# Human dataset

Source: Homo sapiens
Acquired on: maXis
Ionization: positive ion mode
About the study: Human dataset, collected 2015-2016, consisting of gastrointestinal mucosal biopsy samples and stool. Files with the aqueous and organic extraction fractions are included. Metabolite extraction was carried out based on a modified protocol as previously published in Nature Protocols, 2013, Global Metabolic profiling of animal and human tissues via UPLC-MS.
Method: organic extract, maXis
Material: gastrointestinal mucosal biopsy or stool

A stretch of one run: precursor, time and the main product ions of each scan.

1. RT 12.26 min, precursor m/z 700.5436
# Mass  relative abundance
337.281  100
338.285  38
279.274  20
364.268  17
266.287  13
184.077  12
339.292  10
559.518  10
263.242  9
161.135  9
267.294  8
245.232  7
151.151  6
373.251  6
121.103  5
123.120  5
365.278  5
153.128  5
280.273  5
313.273  5
91.066  5
306.293  5

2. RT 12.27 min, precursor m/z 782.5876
# Mass  relative abundance
184.077  100
146.985  14
780.570  10
185.080  6
722.500  6
782.587  6
598.505  5
721.500  5
597.501  4
109.109  4
186.089  2
95.093  2
575.526  2
415.260  2
666.830  2
529.291  2
258.825  2
320.194  2
113.134  2
660.444  2
125.006  2
612.406  2

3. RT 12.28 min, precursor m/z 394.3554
# Mass  relative abundance
394.357  100
134.099  17
323.265  5
322.260  3
325.275  3
324.270  2
157.017  2
201.028  2
252.222  2
302.151  2
106.070  2
98.065  2
79.019  2
351.212  2
213.045  2
202.027  2
284.303  2
313.212  2
376.835  2
295.171  2
120.080  2
135.131  2

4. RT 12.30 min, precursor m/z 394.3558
# Mass  relative abundance
394.356  100
134.100  15
323.267  3
322.260  2
135.102  1
324.270  1
156.986  1
181.051  1
282.224  1
149.029  1
177.006  1
322.295  1
349.208  1
350.141  1
116.841  1
153.002  1
310.728  1

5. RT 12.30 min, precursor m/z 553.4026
# Mass  relative abundance
313.189  100
553.402  47
314.190  27
315.184  11
263.205  6
312.182  3
282.299  3
286.883  3
207.173  3
148.028  3
314.239  3
462.333  3
304.214  2
311.980  2
372.783  2
365.876  2
165.140  2
385.248  2
449.136  2
173.094  2
283.814  2
315.240  2

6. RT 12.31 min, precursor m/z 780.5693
# Mass  relative abundance
184.078  100
721.497  35
146.985  29
597.503  22
780.572  19
722.487  18
598.501  17
185.078  13
575.519  8
313.189  8
553.399  8
184.892  6
599.511  6
239.247  5
181.130  5
239.162  5
124.997  5
147.990  5
441.193  5
450.190  5
351.254  4
282.854  4

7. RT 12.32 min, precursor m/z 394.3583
# Mass  relative abundance
394.358  100
134.101  17
323.270  3
322.263  3
135.102  2
324.271  1
119.075  1
106.069  1

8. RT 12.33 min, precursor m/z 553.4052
# Mass  relative abundance
313.190  100
553.406  24
263.205  10
315.181  9
314.192  8
551.659  8
312.180  7
203.120  5
248.728  4
98.106  4
249.283  4
315.231  4
371.167  4
215.073  4
272.130  4
98.963  4
551.458  4
550.632  3
174.037  3
328.245  3
179.108  3
204.957  3

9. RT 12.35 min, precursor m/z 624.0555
# Mass  relative abundance
622.050  100
540.022  13
478.003  6
558.035  5
476.009  4
393.983  4
456.002  4
413.990  3
624.050  3
541.026  2
415.985  2
290.936  2
331.966  1
269.946  1
333.961  1
329.968  1
457.995  1
287.955  1
351.968  1
349.971  1

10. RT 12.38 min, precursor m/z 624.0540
# Mass  relative abundance
622.050  100
540.023  14
478.002  6
558.034  5
476.010  4
393.982  4
413.990  3
456.002  3
624.055  3
541.025  2
479.005  2
351.973  2
415.988  2
559.032  2
331.965  2
371.981  1
373.975  1
291.947  1
289.953  1
457.993  1

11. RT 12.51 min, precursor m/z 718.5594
# Mass  relative abundance
577.536  100
578.539  37
184.077  36
125.136  11
579.548  10
266.261  9
153.133  8
308.301  8
265.259  8
715.428  8
716.438  7
239.249  7
97.108  7
247.248  7
109.103  6
339.300  6
482.340  6
149.136  6
164.982  6
284.819  6
151.116  6
164.015  5

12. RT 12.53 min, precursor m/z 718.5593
# Mass  relative abundance
577.534  100
578.537  47
184.079  17
579.544  13
97.103  7
95.090  6
339.299  6
314.282  6
308.303  5
265.262  5
184.895  5
340.299  5
313.280  5
239.245  4
266.262  4
121.106  4
127.116  3
577.449  3
221.239  3
240.249  3
338.772  3
97.070  3

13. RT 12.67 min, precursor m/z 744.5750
# Mass  relative abundance
603.549  100
604.550  50
184.077  16
265.256  16
605.552  14
603.662  13
577.539  12
308.301  11
125.027  11
339.301  11
187.113  10
419.282  10
184.048  10
603.719  10
603.835  10
111.120  9
149.136  9
161.104  9
121.104  9
188.131  9
476.222  9
263.250  9

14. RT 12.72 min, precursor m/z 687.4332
# Mass  relative abundance
687.433  100
95.092  11
574.563  10
191.145  10
359.159  10
573.501  9
668.681  9
184.023  8
362.285  8
340.303  8
676.367  8
181.056  8
504.420  8
294.322  7
475.411  7
226.955  7
374.006  7
219.062  7
325.286  7
531.485  7
684.571  7
149.136  7

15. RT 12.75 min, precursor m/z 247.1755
# Mass  relative abundance
124.091  100
148.090  39
189.122  22
125.095  20
245.197  15
69.897  12
245.171  12
107.065  12
95.098  11
158.988  11
162.093  11
165.121  11
99.017  11
149.096  11
136.089  10
230.139  10
147.059  9
163.115  9
202.131  9
134.090  9
154.056  8
161.100  8

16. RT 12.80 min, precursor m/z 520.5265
# Mass  relative abundance
264.277  100
265.283  34
282.289  29
252.277  17
480.561  10
163.908  10
254.287  9
107.089  9
439.863  9
291.888  9
199.172  8
252.165  8
262.258  8
266.284  8
190.905  8
387.264  8
349.286  8
219.132  8
135.119  7
208.210  7
144.102  7
253.283  7

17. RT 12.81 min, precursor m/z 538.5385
# Mass  relative abundance
264.278  100
265.281  29
282.290  18
252.276  12
283.290  9
520.530  5
253.280  5
266.281  4
256.271  3
236.242  3
502.509  2
536.338  2
521.530  2
266.310  1
262.267  1
235.265  1
96.081  1
178.849  1
251.830  1
320.870  1
237.979  1
53.050  1

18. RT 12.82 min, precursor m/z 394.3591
# Mass  relative abundance
394.361  100
115.969  13
323.335  13
133.096  12
189.007  11
149.028  11
127.043  11
167.043  11
238.826  11
391.280  11
182.107  10
213.120  10
307.210  10
163.122  10
302.134  10
306.117  9
168.044  9
202.244  9
303.234  9
111.077  9
218.024  9
282.235  9

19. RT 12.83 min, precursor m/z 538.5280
# Mass  relative abundance
264.273  100
282.283  18
265.274  16
252.273  10
266.278  4
283.290  3
520.513  3
535.339  3
254.279  2
149.134  2
253.284  2
502.514  2
256.272  2
247.240  2
107.087  2
536.354  2
102.982  1
148.012  1
446.727  1
359.197  1
95.085  1
142.951  1

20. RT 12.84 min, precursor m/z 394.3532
# Mass  relative abundance
394.354  100
322.266  21
134.099  17
165.167  11
151.017  11
200.115  11
282.233  11
158.964  10
391.320  10
149.030  10
200.095  10
284.311  10
335.188  10
240.077  9
323.268  9
349.238  9
311.196  9
301.220  9
331.306  9
133.088  9
168.043  9
225.034  9

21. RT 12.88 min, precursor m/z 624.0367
# Mass  relative abundance
622.034  100
540.010  13
477.991  5
558.020  4
475.996  4
393.974  4
415.976  3
331.953  3
624.036  3
455.989  2
413.978  2
289.944  2
349.966  2
541.009  2
269.937  2
478.996  1
353.956  1
351.965  1
336.947  1
290.930  1
373.967  1
391.977  1

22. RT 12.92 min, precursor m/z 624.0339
# Mass  relative abundance
622.030  100
540.004  12
477.990  6
558.015  5
393.972  4
331.956  4
455.987  3
475.995  3
624.033  3
415.973  2
541.008  2
413.973  2
351.962  2
457.986  2
289.941  2
329.961  2
311.946  1
287.946  1
395.965  1
411.981  1
493.997  1

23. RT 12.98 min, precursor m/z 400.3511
# Mass  relative abundance
400.348  100
317.197  9
310.177  9
172.113  9
172.131  9
227.134  9
339.138  9
171.025  9
385.319  9
140.955  8
317.941  8
344.168  8
398.337  8
170.999  8
107.090  8
217.107  8
398.223  8
179.109  8
190.923  8
218.956  7
245.153  7
267.095  7

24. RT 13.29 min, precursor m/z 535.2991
# Mass  relative abundance
535.297  100
426.778  16
247.876  15
190.870  14
379.790  14
278.210  13
363.768  13
371.177  13
533.392  12
148.974  11
381.768  11
345.087  11
533.295  11
140.065  10
301.201  10
497.155  10
197.001  10
280.845  10
354.788  10
471.773  10
336.785  9
488.340  9

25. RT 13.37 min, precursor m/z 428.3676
# Mass  relative abundance
428.368  100
343.197  8
181.018  6
165.044  5
315.169  5
156.083  5
259.117  5
426.241  4
158.961  4
191.021  4
343.144  4
414.352  4
287.004  4
137.998  4
245.043  4
299.180  3
426.346  3
206.864  3
227.184  3
327.209  3
97.084  3
426.403  3

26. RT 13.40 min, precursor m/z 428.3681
# Mass  relative abundance
428.368  100
158.954  16
255.101  10
297.072  10
210.182  10
262.246  9
310.237  9
327.220  9
191.038  8
233.076  8
292.152  8
293.200  8
295.078  7
385.041  7
121.963  7
295.150  7
425.193  7
311.299  7
363.220  7
181.040  7
140.984  6
240.909  6

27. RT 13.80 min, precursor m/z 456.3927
# Mass  relative abundance
456.395  100
321.392  17
321.224  17
184.876  16
240.111  15
442.374  15
185.886  14
387.149  13
199.136  13
417.225  13
158.955  12
449.284  12
323.015  12
162.901  12
221.031  12
454.520  11
304.168  11
454.312  11
217.871  10
321.146  10
421.401  10
245.099  9

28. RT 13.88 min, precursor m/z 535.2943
# Mass  relative abundance
535.297  100
533.455  12
329.759  11
302.202  11
336.777  11
398.197  11
533.335  11
211.022  11
345.174  10
269.235  10
207.042  9
189.035  9
307.142  9
255.043  9
158.953  9
160.027  9
171.954  9
305.049  9
363.764  9
373.139  9
353.220  8
449.195  8

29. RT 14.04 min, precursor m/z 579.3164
# Mass  relative abundance
579.315  100
576.367  18
173.016  13
443.133  12
302.806  11
144.981  10
158.955  10
453.192  10
170.889  9
357.216  8
330.383  8
271.140  8
363.139  8
255.958  7
343.193  7
577.273  7
380.093  7
421.195  7
227.120  7
376.232  7
186.993  7
135.960  7

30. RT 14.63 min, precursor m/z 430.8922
# Mass  relative abundance
158.956  100
159.957  18
295.079  17
294.928  13
173.004  13
363.073  12
255.054  12
242.895  12
202.981  12
217.072  11
156.131  10
205.022  10
293.224  10
252.079  10
383.265  10
293.180  10
361.129  9
385.213  9
406.115  9
155.003  9
428.355  9
315.166  9
